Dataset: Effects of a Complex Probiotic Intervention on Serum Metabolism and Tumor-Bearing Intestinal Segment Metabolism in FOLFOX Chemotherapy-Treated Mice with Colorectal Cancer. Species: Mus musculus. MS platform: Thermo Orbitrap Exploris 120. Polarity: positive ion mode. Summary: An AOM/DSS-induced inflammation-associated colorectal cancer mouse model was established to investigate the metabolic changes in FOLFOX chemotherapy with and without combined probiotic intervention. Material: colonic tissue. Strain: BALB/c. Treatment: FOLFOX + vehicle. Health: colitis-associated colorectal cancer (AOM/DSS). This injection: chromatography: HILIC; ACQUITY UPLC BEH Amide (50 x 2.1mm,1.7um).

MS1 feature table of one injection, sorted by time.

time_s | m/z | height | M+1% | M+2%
197 | 164.037 | 9.0e4 | - | -
197 | 118.061 | 9.0e4 | - | -
197 | 86.060 | 8.7e4 | - | -
197 | 159.162 | 8.3e4 | - | -
198 | 107.967 | 8.0e5 | - | -
198 | 218.113 | 6.6e5 | - | -
198 | 232.165 | 5.0e5 | - | -
198 | 322.187 | 3.6e5 | - | -
198 | 203.150 | 2.9e5 | - | -
198 | 177.087 | 2.2e5 | - | -
198 | 266.865 | 2.1e5 | - | -
198 | 180.978 | 2.1e5 | - | -
198 | 144.077 | 1.5e5 | - | -
198 | 146.925 | 1.2e5 | - | -
198 | 298.187 | 9.9e4 | - | -
198 | 81.045 | 8.2e4 | - | -
198 | 73.084 | 8.0e4 | - | -
199 | 129.066 | 8.9e5 | - | -
199 | 250.891 | 8.2e5 | - | -
199 | 290.884 | 8.1e5 | - | -
199 | 345.947 | 6.1e5 | - | -
199 | 279.975 | 4.6e5 | - | -
199 | 184.920 | 3.7e5 | - | -
199 | 321.986 | 3.4e5 | - | -
199 | 361.978 | 3.1e5 | - | -
199 | 203.139 | 3.1e5 | - | -
199 | 385.940 | 2.9e5 | - | -
199 | 266.923 | 2.2e5 | - | -
199 | 224.128 | 8.8e4 | - | -
199 | 186.123 | 8.5e4 | - | -
199 | 222.005 | 8.0e4 | - | -
199 | 332.894 | 3.2e5 | - | -
199 | 412.012 | 8.6e4 | - | -
200 | 504.888 | 5.3e5 | - | -
200 | 247.004 | 5.3e5 | - | -
200 | 215.139 | 2.8e5 | - | -
200 | 568.868 | 2.7e5 | - | -
200 | 568.842 | 1.9e5 | - | -
200 | 396.848 | 1.9e5 | - | -
200 | 845.917 | 1.8e5 | - | -
200 | 273.167 | 8.5e4 | - | -
201 | 351.001 | 1.3e6 | - | -
201 | 398.924 | 1.3e6 | 8 | -
201 | 364.008 | 1.2e6 | - | -
201 | 307.110 | 1.2e6 | - | -
201 | 298.036 | 1.2e6 | - | -
201 | 329.092 | 1.2e6 | - | -
201 | 258.043 | 1.1e6 | - | -
201 | 374.962 | 1.0e6 | - | -
201 | 493.933 | 8.9e5 | - | -
201 | 449.969 | 8.6e5 | - | -
201 | 210.957 | 7.7e5 | - | -
201 | 654.829 | 7.6e5 | - | -
201 | 427.962 | 7.2e5 | - | -
201 | 511.970 | 7.1e5 | 13 | -
201 | 471.951 | 6.9e5 | - | -
201 | 533.952 | 6.2e5 | - | -
201 | 679.934 | 5.3e5 | - | -
201 | 404.000 | 5.2e5 | - | -
201 | 365.987 | 5.1e5 | - | -
201 | 573.970 | 4.6e5 | - | -
201 | 469.972 | 4.5e5 | - | -
201 | 763.917 | 4.5e5 | - | -
201 | 617.934 | 4.2e5 | - | -
201 | 435.057 | 4.1e5 | - | -
201 | 275.160 | 4.0e5 | - | -
201 | 555.933 | 3.9e5 | - | -
201 | 369.084 | 3.8e5 | - | -
201 | 296.918 | 3.7e5 | - | -
201 | 414.955 | 3.7e5 | - | -
201 | 456.966 | 3.5e5 | - | -
201 | 785.897 | 3.2e5 | - | -
201 | 340.046 | 3.2e5 | - | -
201 | 252.928 | 3.1e5 | - | -
201 | 134.018 | 3.0e5 | - | -
201 | 869.879 | 2.9e5 | - | -
201 | 366.982 | 2.8e5 | - | -
201 | 72.056 | 2.8e5 | - | -
201 | 158.030 | 2.7e5 | - | -
201 | 953.862 | 2.7e5 | - | -
201 | 575.937 | 2.6e5 | - | -
201 | 665.020 | 2.5e5 | - | -
201 | 531.972 | 2.4e5 | - | -
201 | 198.023 | 2.4e5 | - | -
201 | 723.897 | 2.3e5 | - | -
201 | 509.965 | 2.3e5 | - | -
201 | 475.048 | 2.3e5 | - | -
201 | 615.955 | 2.3e5 | - | -
201 | 376.942 | 2.1e5 | - | -
201 | 87.080 | 2.1e5 | - | -
201 | 427.988 | 2.0e5 | - | -
201 | 741.933 | 1.8e5 | - | -
201 | 202.969 | 1.8e5 | - | -
201 | 106.971 | 1.6e5 | - | -
201 | 714.850 | 1.6e5 | - | -
201 | 1037.842 | 1.6e5 | - | -
201 | 406.974 | 1.5e5 | - | -
201 | 807.879 | 1.4e5 | - | -
201 | 330.009 | 1.4e5 | - | -
201 | 677.954 | 1.3e5 | - | -
201 | 577.914 | 1.2e5 | - | -
201 | 637.938 | 1.0e5 | - | -
201 | 595.952 | 8.7e5 | 12 | -
201 | 701.916 | 5.1e5 | - | -
201 | 433.004 | 4.1e5 | - | -
201 | 931.880 | 3.6e5 | - | -
201 | 847.898 | 3.1e5 | - | -
201 | 639.916 | 3.1e5 | - | -
201 | 170.032 | 2.7e5 | - | -
201 | 798.831 | 2.3e5 | - | -
201 | 144.985 | 2.3e5 | - | -
201 | 1015.860 | 2.2e5 | - | -
201 | 301.010 | 2.1e5 | - | -
201 | 736.831 | 2.0e5 | - | -
201 | 146.019 | 1.9e5 | - | -
201 | 699.937 | 1.8e5 | - | -
201 | 522.924 | 1.8e5 | - | -
201 | 551.975 | 1.6e5 | - | -
201 | 593.972 | 1.6e5 | - | -
201 | 212.936 | 1.5e5 | - | -
201 | 496.958 | 1.5e5 | - | -
201 | 331.209 | 1.4e5 | - | -
201 | 217.104 | 1.4e5 | - | -
201 | 378.921 | 1.3e5 | - | -
201 | 648.891 | 1.3e5 | - | -
201 | 355.154 | 1.1e5 | - | -
201 | 846.334 | 8.8e4 | - | -
202 | 446.846 | 1.3e6 | - | -
202 | 486.864 | 1.2e6 | - | -
202 | 400.903 | 8.9e5 | - | -
202 | 526.883 | 7.8e5 | - | -
202 | 464.882 | 6.4e5 | - | -
202 | 546.886 | 4.9e5 | - | -
202 | 652.849 | 4.2e5 | - | -
202 | 208.938 | 2.6e5 | - | -
202 | 358.892 | 2.0e5 | - | -
202 | 460.924 | 2.0e5 | - | -
202 | 562.929 | 1.8e5 | - | -
202 | 758.813 | 1.6e5 | - | -
202 | 294.939 | 1.5e5 | - | -
202 | 636.792 | 1.5e5 | - | -
202 | 761.936 | 1.5e5 | - | -
202 | 835.347 | 1.3e5 | - | -
202 | 919.327 | 1.2e5 | - | -
202 | 337.971 | 9.0e4 | - | -
203 | 438.916 | 6.4e5 | - | -
203 | 462.878 | 5.9e5 | - | -
203 | 480.927 | 5.2e5 | - | -
203 | 530.828 | 4.1e5 | - | -
203 | 630.867 | 4.0e5 | - | -
203 | 486.839 | 3.9e5 | - | -
203 | 506.867 | 3.3e5 | - | -
203 | 426.987 | 2.7e5 | - | -
203 | 198.069 | 2.4e5 | - | -
203 | 520.919 | 2.2e5 | - | -
203 | 692.867 | 1.9e5 | - | -
203 | 267.107 | 1.8e5 | - | -
203 | 734.852 | 1.6e5 | - | -
203 | 1050.779 | 1.3e5 | - | -
203 | 780.798 | 1.3e5 | - | -
203 | 844.773 | 1.3e5 | - | -
203 | 117.085 | 1.3e5 | - | -
203 | 966.795 | 1.3e5 | - | -
203 | 542.927 | 1.2e5 | - | -
203 | 626.910 | 1.0e5 | - | -
203 | 248.005 | 1.0e5 | - | -
203 | 122.071 | 9.5e4 | - | -
203 | 712.869 | 9.3e4 | - | -
203 | 648.820 | 8.7e4 | - | -
203 | 548.864 | 7.6e5 | - | -
203 | 508.846 | 7.1e5 | - | -
203 | 462.902 | 4.9e5 | - | -
203 | 800.811 | 4.3e5 | 37 | -
203 | 528.849 | 4.2e5 | - | -
203 | 524.904 | 4.1e5 | - | -
203 | 411.010 | 4.0e5 | - | -
203 | 614.811 | 3.1e5 | - | -
203 | 552.810 | 3.0e5 | - | -
203 | 906.775 | 2.9e5 | - | -
203 | 610.863 | 2.6e5 | - | -
203 | 544.880 | 2.3e5 | - | -
203 | 760.792 | 2.0e5 | - | -
203 | 650.871 | 2.0e5 | - | -
203 | 796.851 | 1.7e5 | - | -
203 | 482.906 | 1.6e5 | - | -
203 | 928.754 | 1.6e5 | - | -
203 | 142.086 | 1.5e5 | - | -
203 | 608.886 | 1.5e5 | - | -
203 | 853.791 | 1.4e5 | - | -
203 | 588.870 | 1.4e5 | - | -
203 | 496.420 | 1.4e5 | - | -
203 | 418.856 | 1.2e5 | - | -
203 | 720.775 | 1.2e5 | - | -
203 | 331.004 | 8.6e4 | - | -
204 | 118.061 | 1.3e6 | - | -
204 | 570.847 | 1.0e6 | 23 | -
204 | 632.847 | 8.1e5 | 41 | -
204 | 102.091 | 7.8e5 | - | -
204 | 592.828 | 6.4e5 | 21 | -
204 | 359.888 | 5.8e5 | - | -
204 | 716.829 | 5.4e5 | 43 | -
204 | 676.811 | 4.9e5 | 30 | -
204 | 698.794 | 3.9e5 | - | -
204 | 694.846 | 3.6e5 | 30 | -
204 | 380.898 | 3.6e5 | - | -
204 | 738.811 | 3.6e5 | - | -
204 | 968.776 | 2.9e5 | 60 | -
204 | 1052.756 | 2.3e5 | - | -
204 | 990.756 | 2.2e5 | - | -
204 | 674.832 | 2.0e5 | - | -
204 | 531.824 | 1.7e5 | - | -
204 | 1136.738 | 1.6e5 | - | -
204 | 566.888 | 1.5e5 | - | -
204 | 1074.738 | 1.4e5 | - | -
204 | 305.157 | 1.3e5 | - | -
204 | 261.130 | 1.3e5 | - | -
204 | 502.838 | 1.2e5 | - | -
204 | 224.128 | 1.2e5 | - | -
204 | 292.875 | 1.1e5 | - | -
204 | 1134.761 | 1.1e5 | - | -
204 | 592.803 | 1.1e5 | - | -
204 | 634.813 | 1.0e5 | - | -
204 | 485.880 | 9.4e4 | - | -
205 | 319.895 | 1.2e6 | - | -
205 | 425.859 | 5.3e5 | - | -
205 | 329.007 | 5.3e5 | - | -
205 | 484.885 | 4.9e5 | - | -
205 | 884.793 | 4.0e5 | 62 | -
205 | 822.793 | 3.9e5 | - | -
205 | 203.139 | 3.8e5 | - | -
205 | 356.856 | 3.7e5 | - | -
205 | 590.849 | 2.7e5 | - | -
205 | 628.889 | 2.6e5 | - | -
205 | 487.860 | 2.4e5 | - | -
205 | 882.814 | 2.2e5 | - | -
205 | 465.878 | 2.1e5 | - | -
205 | 586.891 | 2.0e5 | - | -
205 | 655.826 | 2.0e5 | - | -
205 | 527.879 | 1.8e5 | - | -
205 | 778.827 | 1.7e5 | - | -
205 | 236.922 | 1.6e5 | - | -
205 | 904.795 | 1.3e5 | - | -
205 | 154.083 | 1.2e5 | - | -
205 | 462.820 | 1.2e5 | - | -
205 | 954.683 | 1.2e5 | - | -
205 | 526.431 | 1.1e5 | - | -
205 | 672.852 | 1.0e5 | - | -
205 | 799.827 | 1.0e5 | - | -
205 | 260.212 | 9.7e4 | - | -
205 | 540.447 | 9.7e4 | - | -
205 | 670.803 | 9.1e4 | - | -
205 | 564.908 | 8.9e4 | - | -
205 | 133.061 | 8.5e4 | - | -
205 | 417.930 | 8.5e4 | - | -
205 | 401.898 | 3.5e5 | - | -
205 | 441.891 | 2.5e5 | - | -
205 | 203.102 | 2.3e5 | - | -
205 | 210.133 | 2.2e5 | - | -
205 | 246.156 | 2.2e5 | - | -
205 | 403.876 | 2.1e5 | - | -
205 | 782.775 | 1.9e5 | - | -
205 | 465.852 | 1.8e5 | - | -
205 | 516.974 | 1.8e5 | - | -
205 | 549.861 | 1.6e5 | - | -
205 | 438.859 | 1.6e5 | - | -
205 | 544.905 | 1.6e5 | - | -
205 | 247.140 | 1.5e5 | - | -
205 | 658.775 | 1.5e5 | - | -
205 | 493.013 | 1.5e5 | - | -
205 | 434.971 | 1.5e5 | - | -
205 | 332.868 | 1.1e5 | - | -
205 | 547.881 | 9.4e4 | - | -
206 | 335.926 | 4.3e5 | - | -
206 | 230.124 | 4.1e5 | - | -
206 | 509.842 | 1.7e5 | - | -
206 | 302.974 | 1.6e5 | - | -
206 | 507.863 | 1.6e5 | - | -
206 | 483.901 | 1.5e5 | - | -
206 | 377.937 | 1.2e5 | - | -
206 | 611.861 | 8.2e4 | - | -
207 | 132.089 | 2.8e5 | - | -
207 | 260.196 | 1.5e5 | - | -
207 | 248.149 | 9.0e4 | - | -
207 | 186.123 | 8.3e4 | - | -
208 | 129.066 | 7.6e5 | - | -
208 | 288.202 | 2.1e5 | - | -
208 | 160.097 | 1.8e5 | - | -
208 | 137.071 | 1.3e5 | - | -
208 | 153.063 | 1.1e5 | - | -
208 | 371.924 | 1.1e5 | - | -
208 | 404.872 | 1.1e5 | - | -
208 | 437.895 | 9.7e4 | - | -
208 | 117.102 | 9.6e4 | - | -
208 | 334.874 | 8.5e4 | - | -
208 | 103.086 | 7.9e4 | - | -
209 | 253.923 | 4.3e5 | - | -
209 | 75.055 | 3.4e5 | - | -
209 | 173.103 | 2.6e5 | - | -
209 | 331.931 | 2.1e5 | - | -
209 | 85.076 | 1.2e5 | - | -
209 | 74.071 | 1.1e5 | - | -
209 | 212.936 | 8.9e4 | - | -
209 | 99.055 | 9.6e5 | - | -
209 | 127.123 | 5.1e5 | - | -
209 | 246.119 | 1.9e5 | - | -
209 | 147.959 | 1.8e5 | - | -
209 | 332.192 | 1.6e5 | - | -
209 | 125.082 | 1.5e5 | - | -
209 | 338.901 | 1.5e5 | - | -
209 | 190.143 | 1.1e5 | - | -
210 | 335.869 | 1.7e5 | - | -
210 | 127.098 | 1.4e5 | - | -
210 | 129.138 | 1.2e5 | - | -
210 | 271.973 | 8.3e4 | - | -
211 | 244.129 | 8.8e5 | 11 | -
211 | 84.081 | 3.8e5 | - | -
211 | 295.934 | 3.1e5 | - | -
211 | 384.150 | 1.8e5 | - | -
211 | 265.960 | 1.5e5 | - | -
211 | 213.931 | 1.3e5 | - | -
211 | 210.017 | 8.4e4 | - | -
211 | 375.957 | 8.2e4 | - | -
211 | 367.143 | 8.1e4 | - | -
211 | 166.053 | 3.7e5 | - | -
211 | 212.974 | 1.8e5 | - | -
211 | 190.992 | 1.8e5 | - | -
211 | 114.077 | 1.8e5 | - | -
211 | 347.962 | 1.2e5 | - | -
211 | 270.156 | 1.1e5 | - | -
211 | 350.937 | 8.3e4 | - | -
211 | 269.993 | 8.1e4 | - | -
212 | 142.134 | 9.6e5 | - | -
212 | 230.113 | 8.4e5 | - | -
212 | 189.970 | 3.8e5 | - | -
212 | 229.962 | 2.9e5 | - | -
212 | 102.066 | 2.7e5 | - | -
212 | 275.135 | 2.5e5 | - | -
212 | 164.029 | 2.5e5 | - | -
212 | 256.094 | 2.2e5 | - | -
212 | 147.168 | 2.2e5 | - | -
212 | 246.108 | 1.9e5 | - | -
212 | 288.166 | 1.7e5 | - | -
212 | 307.970 | 1.2e5 | - | -
212 | 113.082 | 1.1e5 | - | -
212 | 76.039 | 1.1e5 | - | -
212 | 199.119 | 1.1e5 | - | -
212 | 206.027 | 9.2e4 | - | -
212 | 351.996 | 8.8e4 | - | -
212 | 199.001 | 8.0e4 | - | -
213 | 263.076 | 3.8e5 | - | -
213 | 88.021 | 3.6e5 | - | -
213 | 71.060 | 2.6e5 | - | -
213 | 160.108 | 1.3e5 | - | -
213 | 245.186 | 1.2e5 | - | -
213 | 98.071 | 1.2e5 | - | -
213 | 174.087 | 1.3e6 | - | -
213 | 217.129 | 9.4e5 | - | -
213 | 145.108 | 2.0e5 | - | -
213 | 231.109 | 1.8e5 | - | -
213 | 186.912 | 1.7e5 | - | -
213 | 145.133 | 1.4e5 | - | -
213 | 269.897 | 9.0e4 | - | -
213 | 521.282 | 7.8e4 | - | -
214 | 80.049 | 1.5e5 | - | -
214 | 128.082 | 1.1e5 | - | -
214 | 141.138 | 9.5e4 | - | -
214 | 187.107 | 8.2e4 | - | -
215 | 92.098 | 1.3e6 | - | -
215 | 120.065 | 1.2e6 | - | -
215 | 318.191 | 3.1e5 | - | -
215 | 203.114 | 2.8e5 | - | -
215 | 170.129 | 1.8e5 | - | -
215 | 136.062 | 1.8e5 | - | -
215 | 190.097 | 1.6e5 | - | -
215 | 147.112 | 1.4e5 | - | -
215 | 359.203 | 1.4e5 | - | -
215 | 287.146 | 1.3e5 | - | -
215 | 109.102 | 1.3e5 | - | -
215 | 115.123 | 1.0e5 | - | -
215 | 215.139 | 9.8e4 | - | -
215 | 400.989 | 9.4e4 | - | -
215 | 192.944 | 8.4e4 | - | -
215 | 107.967 | 9.3e5 | - | -
215 | 244.075 | 9.2e5 | - | -
215 | 261.101 | 7.0e5 | - | -
215 | 187.071 | 4.4e5 | - | -
215 | 283.083 | 2.8e5 | - | -
215 | 379.007 | 2.1e5 | - | -
215 | 247.128 | 1.9e5 | - | -
216 | 95.060 | 5.9e5 | - | -
216 | 213.022 | 5.0e5 | - | -
216 | 255.097 | 3.3e5 | - | -
216 | 231.170 | 2.7e5 | - | -
216 | 243.011 | 2.3e5 | - | -
216 | 148.074 | 2.0e5 | - | -
216 | 147.068 | 1.9e5 | - | -
216 | 131.081 | 1.6e5 | - | -
216 | 262.128 | 1.5e5 | - | -
216 | 145.097 | 1.4e5 | - | -
217 | 253.015 | 5.7e5 | - | -
